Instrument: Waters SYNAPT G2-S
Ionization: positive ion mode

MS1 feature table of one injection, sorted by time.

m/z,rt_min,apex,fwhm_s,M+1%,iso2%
128.071,2.04,3.4e3,17,-,-
125.060,2.04,3.2e3,25,-,-
211.058,2.13,1.2e5,17,-,-
162.055,2.13,9.8e4,13,9,-
395.094,2.13,7.0e4,13,16,-
281.113,2.13,5.7e4,16,-,-
147.044,2.13,4.9e4,21,-,-
302.196,2.13,3.5e4,17,-,-
316.175,2.13,3.5e4,12,-,-
166.086,2.13,1.6e4,17,-,-
209.128,2.13,1.4e4,21,-,-
371.094,2.13,8.8e3,21,-,-
165.055,2.13,8.1e3,25,-,-
169.133,2.13,7.8e3,16,-,-
183.113,2.13,6.6e3,24,-,-
251.139,2.13,6.6e3,17,-,-
127.039,2.13,6.4e3,37,-,-
163.039,2.13,5.9e3,24,-,-
164.071,2.13,5.3e3,17,-,-
208.097,2.13,4.9e3,25,-,-
194.081,2.13,4.2e3,21,-,-
390.137,2.13,3.9e3,33,-,-
195.064,2.13,3.9e3,49,-,-
190.086,2.13,3.6e3,21,-,-
295.165,2.13,3.2e3,25,-,-
288.180,2.19,5.1e4,22,-,-
317.120,2.19,2.7e4,17,-,-
197.129,2.19,2.3e4,17,-,-
272.092,2.19,1.2e4,21,-,-
171.081,2.19,1.0e4,24,-,-
154.087,2.19,9.6e3,22,-,-
391.099,2.19,6.6e3,12,-,-
197.079,2.19,6.2e3,29,-,-
193.049,2.19,6.1e3,17,-,-
252.085,2.19,5.4e3,22,-,-
241.105,2.19,5.2e3,29,-,-
357.115,2.19,5.2e3,12,-,-
182.080,2.19,4.9e3,20,-,-
403.157,2.19,4.8e3,21,-,-
327.141,2.19,4.5e3,12,-,-
185.080,2.19,4.4e3,33,-,-
273.094,2.19,4.2e3,33,-,-
423.126,2.19,4.1e3,22,-,-
328.176,2.19,3.5e3,17,-,-
399.126,2.27,2.4e4,17,-,-
393.078,2.27,2.3e4,25,-,-
179.070,2.27,2.1e4,17,-,-
137.060,2.27,1.4e4,29,-,-
263.138,2.27,1.3e4,17,-,-
341.178,2.27,1.1e4,20,-,-
119.050,2.27,7.6e3,29,-,-
381.114,2.27,7.5e3,17,-,-
201.091,2.27,6.3e3,32,-,-
355.100,2.27,4.0e3,20,-,-
387.162,2.27,4.0e3,25,-,-
409.110,2.27,3.5e3,20,-,-
133.102,2.27,3.4e3,25,-,-
227.126,2.27,3.3e3,33,-,-
330.190,2.33,1.5e5,12,-,-
243.134,2.33,6.5e4,20,-,-
263.102,2.33,3.6e4,34,-,-
401.140,2.33,2.7e4,17,-,-
385.146,2.33,1.9e4,29,20,-
207.065,2.33,1.7e4,17,-,-
219.063,2.33,1.6e4,17,-,-
134.060,2.33,1.5e4,20,-,-
276.125,2.33,9.6e3,20,-,-
425.104,2.33,8.6e3,17,-,-
181.085,2.33,5.9e3,32,-,-
163.075,2.33,4.6e3,24,-,-
379.099,2.33,4.4e3,20,-,-
249.074,2.33,4.0e3,16,-,-
308.149,2.33,3.8e3,20,-,-
235.059,2.33,3.5e3,24,-,-
118.065,2.41,3.3e5,12,-,-
130.050,2.41,3.2e5,12,5,-
177.055,2.41,2.5e5,16,9,-
145.029,2.41,1.3e5,16,-,-
105.034,2.41,1.0e5,12,-,-
248.091,2.41,5.6e4,25,-,-
136.076,2.41,4.5e4,16,-,-
129.066,2.41,4.3e4,16,-,-
247.107,2.41,3.6e4,29,-,-
117.034,2.41,3.2e4,16,-,-
147.077,2.41,2.3e4,16,-,-
149.060,2.41,1.9e4,12,-,-
186.055,2.41,1.8e4,17,-,-
123.044,2.41,1.6e4,16,-,-
180.065,2.41,8.7e3,20,-,-
220.096,2.41,8.5e3,16,-,-
101.071,2.41,4.1e3,12,-,-
265.116,2.47,5.2e5,12,-,-
226.107,2.47,2.3e4,16,-,-
267.120,2.47,1.2e4,45,13,-
397.109,2.47,9.2e3,20,-,-
283.115,2.47,6.9e3,41,-,-
105.070,2.47,6.0e3,41,-,-
225.123,2.47,5.6e3,34,-,-
350.086,2.47,5.5e3,32,-,-
332.075,2.47,5.3e3,17,-,-
